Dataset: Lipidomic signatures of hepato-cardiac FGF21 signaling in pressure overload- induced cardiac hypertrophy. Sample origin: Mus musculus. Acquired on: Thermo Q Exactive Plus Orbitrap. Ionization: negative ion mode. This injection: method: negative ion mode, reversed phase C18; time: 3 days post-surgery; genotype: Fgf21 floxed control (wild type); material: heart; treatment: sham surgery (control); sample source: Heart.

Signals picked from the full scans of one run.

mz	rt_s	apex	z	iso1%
461.044	448	6.5e4	-	-
822.439	448	6.5e4	-	-
241.010	449	1.7e5	-	-
200.997	449	1.4e5	-	-
273.017	449	1.1e5	-	-
769.559	449	1.1e5	-	-
192.988	449	1.0e5	-	-
160.891	449	9.8e4	-	-
469.030	449	9.4e4	-	-
611.034	449	8.3e4	-	-
449.024	449	7.3e4	-	-
599.035	449	7.0e4	-	-
477.018	449	7.0e4	-	-
782.535	449	6.4e4	-	-
832.589	449	1.2e5	-	-
176.997	449	9.4e4	-	-
391.003	449	9.3e4	-	-
173.925	449	7.8e4	-	-
253.010	449	7.6e4	-	-
894.551	449	6.8e4	-	-
657.020	449	6.6e4	-	-
340.860	449	6.3e4	-	-
942.555	450	1.4e5	-	-
369.036	450	8.8e4	-	-
497.025	450	8.8e4	-	-
223.019	450	7.1e4	-	-
491.034	450	6.8e4	-	-
377.025	450	6.7e4	-	-
197.002	451	1.2e5	-	-
401.006	451	1.0e5	-	-
541.031	451	8.7e4	-	-
204.989	451	8.2e4	-	-
315.008	451	7.7e4	-	-
397.012	451	7.6e4	-	-
501.037	451	7.5e4	-	-
395.015	451	7.3e4	-	-
277.011	451	7.2e4	-	-
605.026	451	6.4e4	-	-
345.018	451	6.4e4	-	-
822.568	451	1.5e5	1	59
